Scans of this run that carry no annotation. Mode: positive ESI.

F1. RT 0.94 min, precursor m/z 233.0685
  105.0345=1.00
  106.0354=0.15
  160.9918=0.16
  163.0723=0.16
  179.0113=0.10
  182.9934=0.11
  187.9010=0.13
  191.0564=0.18
  196.7838=0.14
  197.0085=0.62
  197.1215=0.15
  208.9474=0.12
  209.0664=0.28
  218.0688=0.42

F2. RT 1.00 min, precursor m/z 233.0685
  85.0633=0.31
  102.9680=0.29
  105.0301=1.00
  106.0344=0.35
  163.0287=0.46
  178.9983=0.75
  183.9860=0.28
  192.9822=0.28
  194.9596=0.46
  197.0107=0.92
  209.0624=0.81
  209.7584=0.27
  215.0207=0.92
  217.0285=0.36
  218.0679=0.47

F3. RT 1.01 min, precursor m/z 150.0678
  77.0350=0.10
  95.0369=0.05
  98.9985=0.06
  105.0320=1.00
  106.0380=0.25
  114.0298=0.05
  122.0198=0.06

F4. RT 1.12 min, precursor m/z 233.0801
  105.0333=0.16
  106.0375=0.03
  132.9796=0.03
  144.0444=0.04
  160.9867=0.03
  162.9700=0.06
  163.9588=0.08
  167.0218=0.06
  168.9456=0.04
  170.0118=0.04
  183.0130=0.04
  197.0093=0.03
  206.9682=0.06
  207.0542=0.04
  215.0203=0.11
  216.0309=0.05
  217.9797=0.05
  233.0785=1.00

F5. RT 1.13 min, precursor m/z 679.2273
  337.1043=0.59
  338.1059=0.09
  339.1147=0.04
  365.1349=1.00
  366.1358=0.23
  366.1849=0.04
  456.8044=0.03

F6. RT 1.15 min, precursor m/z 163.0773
  86.9527=0.04
  105.0327=1.00
  138.9852=0.05
  145.0168=0.05
  145.0440=0.05
  163.0745=0.77

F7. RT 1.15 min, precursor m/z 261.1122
  149.9638=0.08
  192.9120=0.07
  195.0523=0.12
  197.0073=0.07
  234.9491=0.05
  256.9304=0.11
  261.1089=1.00

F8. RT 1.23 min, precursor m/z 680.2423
  337.1039=0.46
  338.1078=0.27
  365.1340=1.00
  366.1416=0.17
  367.1471=0.04

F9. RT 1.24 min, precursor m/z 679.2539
  337.1039=0.40
  356.8613=0.03
  363.1850=0.04
  365.1358=1.00
  366.0998=0.05
  366.1389=0.22
  367.1381=0.06
  538.4722=0.03
  563.0809=0.03

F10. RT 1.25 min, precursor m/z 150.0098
  95.0495=0.10
  105.0315=1.00
  106.0361=0.22
  122.0168=0.07
  133.0625=0.07

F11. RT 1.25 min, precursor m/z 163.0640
  84.9603=0.09
  105.0332=1.00
  151.0267=0.11

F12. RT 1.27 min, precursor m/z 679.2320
  163.0768=0.03
  337.1014=0.64
  338.1069=0.07
  365.0795=0.04
  365.1380=1.00
  366.1401=0.28
  367.1393=0.06

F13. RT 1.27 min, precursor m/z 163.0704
  105.0320=1.00
  150.5211=0.18

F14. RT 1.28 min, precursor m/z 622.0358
  105.0404=0.10
  129.9426=0.07
  205.0287=0.06
  243.8312=0.08
  246.9124=0.10
  272.9320=0.06
  286.8561=0.08
  337.1121=0.06
  338.0917=0.08
  365.1347=0.09
  442.7710=0.09
  468.7496=0.07
  519.9699=0.08
  536.3311=0.06
  540.0076=0.09
  542.6772=0.08
  575.0724=0.07
  622.0301=1.00

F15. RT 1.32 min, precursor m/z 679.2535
  140.9217=0.03
  337.1044=0.39
  338.1066=0.10
  364.9966=0.03
  365.1366=1.00
  366.0935=0.04
  366.1410=0.14

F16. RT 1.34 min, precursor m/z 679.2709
  268.0553=0.03
  322.8632=0.04
  337.1028=0.69
  338.1062=0.06
  365.1362=1.00
  366.1444=0.20
  417.0702=0.03
  444.1996=0.03
  460.6671=0.03
  557.8162=0.03
  565.8346=0.03

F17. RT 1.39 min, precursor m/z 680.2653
  337.1060=0.34
  338.1013=0.07
  365.1375=1.00
  366.1350=0.15
  642.3995=0.04

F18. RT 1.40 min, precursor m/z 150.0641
  88.0148=0.06
  95.0450=0.06
  105.0312=1.00
  106.0372=0.12
  124.0423=0.09
  128.0180=0.05
  132.0038=0.11
  150.0624=0.45

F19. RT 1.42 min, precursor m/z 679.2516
  141.0346=0.03
  156.1255=0.03
  163.0113=0.04
  337.1038=0.62
  338.1149=0.10
  365.0245=0.04
  365.1352=1.00
  366.1395=0.24
  399.1126=0.03
  476.8645=0.03
  497.5383=0.03
  547.2642=0.05
  550.8198=0.03
  563.4636=0.06
  607.3929=0.03

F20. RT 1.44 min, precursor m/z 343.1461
  105.0324=0.28
  149.0583=0.03
  163.0488=0.05
  163.0746=1.00
  164.0771=0.18

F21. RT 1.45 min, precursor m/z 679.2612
  337.1048=0.44
  338.1032=0.11
  365.1349=1.00
  366.1391=0.12
  367.1391=0.07

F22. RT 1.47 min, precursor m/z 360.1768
  105.0316=0.14
  106.0341=0.04
  163.0743=1.00
  164.0793=0.17
  173.1930=0.04
  174.0051=0.04
  191.0689=0.05
  192.8896=0.05
  201.9153=0.05
  212.9840=0.05
  217.0644=0.05
  242.0006=0.03
  302.2986=0.05
  308.8910=0.05
  314.8964=0.09
  325.3770=0.05
  336.8123=0.04
  337.3838=0.05

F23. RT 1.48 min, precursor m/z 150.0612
  104.9696=0.11
  105.0341=1.00
  106.0362=0.22
  122.0183=0.07
  126.0180=0.07
  128.0154=0.08
  131.9986=0.10
  140.9586=0.11
  146.0286=0.06
  150.0629=0.62

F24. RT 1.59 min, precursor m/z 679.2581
  337.1046=0.42
  338.1017=0.09
  365.1350=1.00
  366.1373=0.21

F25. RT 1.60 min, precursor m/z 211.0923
  84.9562=0.06
  95.0479=0.06
  105.0312=0.44
  149.0588=1.00
  150.0399=0.04
  150.0654=0.13
  178.9136=0.05
  183.0169=0.05
  196.1241=0.05

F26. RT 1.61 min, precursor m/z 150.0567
  89.0557=0.22
  95.0467=0.07
  105.0310=1.00
  106.0330=0.12
  118.0360=0.16
  126.0169=0.14
  126.9961=0.09
  131.0102=0.13
  131.9272=0.08
  132.0037=0.11
  146.0266=0.09

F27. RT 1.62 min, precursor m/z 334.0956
  105.0332=0.07
  149.0594=1.00
  150.0431=0.04
  150.0611=0.16
  151.0644=0.06
  157.0832=0.04
  182.0067=0.04
  190.9976=0.03
  197.0112=0.13
  202.0123=0.04
  216.0312=0.04
  219.0096=0.05
  229.0389=0.05
  233.0760=0.06
  253.1296=0.05
  311.0552=0.03
  321.0106=0.04
  334.0946=0.24

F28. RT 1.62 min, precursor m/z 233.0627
  105.0319=0.24
  105.0451=0.31
  178.9969=0.17
  190.9595=0.25
  193.9285=0.22
  197.0112=1.00
  204.0501=0.21
  209.0650=0.79
  211.0299=0.52
  211.9420=0.19
  215.0238=0.22
  218.0699=0.61
  220.1663=0.17
  220.7660=0.31
  221.0698=0.21

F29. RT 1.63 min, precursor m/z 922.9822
  185.9472=0.08
  229.9258=0.10
  245.9338=0.14
  247.9323=0.28
  248.9176=0.13
  250.9123=0.11
  256.9663=0.10
  321.9273=0.18
  341.9378=0.12
  433.9428=0.12
  453.9477=0.11
  545.9568=0.09
  565.9642=0.34
  657.9697=0.12
  677.9727=0.58
  678.9717=0.13
  789.9918=1.00
  790.9957=0.18

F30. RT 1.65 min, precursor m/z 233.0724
  105.0323=1.00
  106.0378=0.24
  145.0391=0.17
  178.9912=0.15
  182.9924=0.19
  190.9773=0.17
  197.0119=0.92
  200.9869=0.15
  204.0177=0.18
  205.9897=0.26
  209.0330=0.20
  209.0681=0.41
  210.0625=0.17
  215.0236=0.29
  216.2690=0.17
  218.0603=0.15
  220.9855=0.15
  221.0734=0.18

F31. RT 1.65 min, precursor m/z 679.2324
  337.1034=0.48
  338.1078=0.09
  365.0922=0.06
  365.1366=1.00
  366.1386=0.19

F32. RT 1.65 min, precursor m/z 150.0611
  95.0472=0.21
  105.0329=0.96
  106.0346=0.43
  122.0011=0.13
  122.0166=0.15
  126.9709=0.16
  127.0004=0.15
  131.9998=0.23
  146.0264=0.11
  150.0640=1.00

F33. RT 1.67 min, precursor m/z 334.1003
  105.0316=0.09
  106.0367=0.04
  149.0588=1.00
  150.0608=0.20
  151.0636=0.05
  178.9972=0.03
  215.0264=0.03
  235.8946=0.03
  252.1085=0.04
  255.1017=0.04
  287.9271=0.03
  312.6669=0.04
  330.8425=0.05

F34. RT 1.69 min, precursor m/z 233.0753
  77.0369=0.02
  105.0328=0.11
  130.9963=0.03
  132.9005=0.02
  146.9957=0.03
  163.0758=0.03
  181.0361=0.03
  188.1763=0.05
  190.9601=0.03
  193.9208=0.02
  197.0099=0.06
  199.0381=0.03
  203.0998=0.03
  209.0661=0.06
  215.0186=0.02
  216.0350=0.03
  218.0645=0.03
  233.0779=1.00

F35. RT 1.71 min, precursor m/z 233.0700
  105.0302=0.89
  118.0008=0.35
  121.0139=0.35
  157.0537=0.45
  160.9907=0.44
  163.0775=0.41
  165.0033=0.42
  172.9533=0.32
  179.0093=0.36
  189.0109=0.33
  191.0613=0.38
  198.9921=0.55
  201.9980=0.36
  209.0678=0.38
  210.0640=0.35
  215.0264=1.00
  217.0509=0.30
  229.9485=0.42

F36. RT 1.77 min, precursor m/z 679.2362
  337.1028=0.45
  338.1087=0.14
  365.1358=1.00
  366.1353=0.13

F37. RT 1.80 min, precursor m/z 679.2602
  337.1047=0.51
  338.1008=0.04
  365.1345=1.00
  366.1330=0.20
  506.3731=0.03

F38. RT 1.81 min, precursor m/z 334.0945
  105.0308=0.20
  149.0590=1.00
  150.0638=0.08
  334.0936=0.21

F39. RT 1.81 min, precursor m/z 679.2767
  337.1026=0.42
  338.1052=0.07
  365.1357=1.00
  366.1369=0.29
  367.1357=0.04
  448.0280=0.03

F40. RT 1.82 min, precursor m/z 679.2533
  337.1037=0.44
  338.1052=0.09
  345.0392=0.03
  365.0573=0.04
  365.1358=1.00
  366.1422=0.33

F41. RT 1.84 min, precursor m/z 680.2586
  243.1009=0.03
  337.1048=0.67
  337.2081=0.03
  338.1082=0.07
  339.1162=0.04
  365.1359=1.00
  366.1404=0.34
  367.1364=0.11
  612.9619=0.04

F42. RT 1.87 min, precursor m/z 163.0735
  105.0328=0.55
  105.0690=0.05
  148.5620=0.08
  163.0742=1.00

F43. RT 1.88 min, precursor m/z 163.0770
  95.0084=0.06
  102.0169=0.06
  105.0328=0.65
  106.0340=0.06
  117.0533=0.04
  117.9962=0.05
  151.0668=0.10
  160.0443=0.06
  160.0711=0.05
  163.0746=1.00

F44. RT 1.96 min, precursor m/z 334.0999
  103.0171=0.03
  105.0314=0.05
  149.0587=1.00
  150.0564=0.05
  195.9317=0.04
  197.0058=0.04
  215.0223=0.06
  267.0473=0.05
  292.0291=0.04
  307.8387=0.04
  334.0983=0.16

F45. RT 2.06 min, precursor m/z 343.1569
  105.0322=0.14
  163.0737=1.00
  164.0756=0.11
  283.0235=0.03

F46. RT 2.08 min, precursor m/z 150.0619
  82.0103=0.08
  105.0323=1.00
  106.0318=0.07
  117.0081=0.06
  127.0055=0.05
  132.0022=0.08
  150.0610=0.45

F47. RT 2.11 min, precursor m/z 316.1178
  105.0327=0.13
  149.0578=1.00
  150.0628=0.14

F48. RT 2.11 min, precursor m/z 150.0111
  77.0379=0.10
  93.0243=0.08
  105.0330=1.00
  106.0346=0.13
  116.9941=0.11
  122.0194=0.07
  132.0067=0.08
  150.0139=0.20

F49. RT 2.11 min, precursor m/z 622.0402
  102.0420=0.58
  215.0223=0.88
  269.9262=0.44
  322.8325=0.56
  322.9594=0.48
  337.1032=1.00
  365.8742=0.46
  385.4358=0.44
  423.4047=0.58
  428.9321=0.50
  433.0285=0.46
  455.9900=0.90
  521.4262=0.52
  532.8516=0.48
  536.9700=0.46
  558.0249=0.46
  573.4239=0.48
  604.4471=0.73

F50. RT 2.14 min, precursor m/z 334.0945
  105.0318=0.11
  141.1628=0.03
  149.0586=1.00
  150.0614=0.06
  160.9804=0.03
  197.0248=0.03
  197.9949=0.03
  287.0763=0.04
  321.0544=0.04
  334.0964=0.20

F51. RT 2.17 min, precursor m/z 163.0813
  100.9906=0.12
  105.0304=1.00
  124.9994=0.17
  126.9629=0.10
  139.9715=0.10

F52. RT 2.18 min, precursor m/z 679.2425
  203.0875=0.03
  337.1059=0.56
  338.1084=0.16
  365.0843=0.04
  365.1351=1.00
  366.1414=0.19
  393.9042=0.03
  585.4723=0.03

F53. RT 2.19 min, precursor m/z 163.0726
  85.0649=0.06
  105.0313=0.71
  106.0375=0.06
  139.9782=0.10
  163.0747=1.00

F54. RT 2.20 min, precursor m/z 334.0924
  105.0330=0.15
  149.0588=1.00
  150.0616=0.12
  215.0202=0.04
  303.3727=0.03
  332.2057=0.03
  334.0956=0.05

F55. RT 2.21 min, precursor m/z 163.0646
  84.9611=0.06
  105.0328=1.00
  106.0366=0.14
  130.0444=0.13
  136.8975=0.08
  136.9519=0.07
  149.0508=0.07
  149.9760=0.07

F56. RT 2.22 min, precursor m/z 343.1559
  105.0323=0.27
  106.0349=0.04
  163.0411=0.04
  163.0742=1.00
  164.0768=0.12
  239.9870=0.03
  283.0292=0.08
  285.0635=0.04

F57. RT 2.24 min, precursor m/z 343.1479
  105.0317=0.29
  106.0366=0.04
  163.0744=1.00
  164.0770=0.15

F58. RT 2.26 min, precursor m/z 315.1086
  105.0338=0.10
  149.0590=1.00
  150.0625=0.11

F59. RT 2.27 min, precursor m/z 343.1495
  105.0326=0.17
  106.0353=0.03
  149.0572=0.04
  151.0782=0.03
  163.0743=1.00
  164.0763=0.14
  218.8187=0.03

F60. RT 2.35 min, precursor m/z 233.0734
  105.0345=0.61
  128.0712=0.35
  132.0966=0.24
  136.9330=0.34
  163.0728=0.53
  168.9454=0.24
  179.0052=0.25
  179.9994=0.17
  188.1067=0.33
  191.0679=0.23
  197.0148=0.49
  200.0431=0.18
  209.0661=0.62
  215.0233=1.00
  218.0670=0.32

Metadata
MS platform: maXis
Run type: blank
Title: Danone fermentation study
Accession: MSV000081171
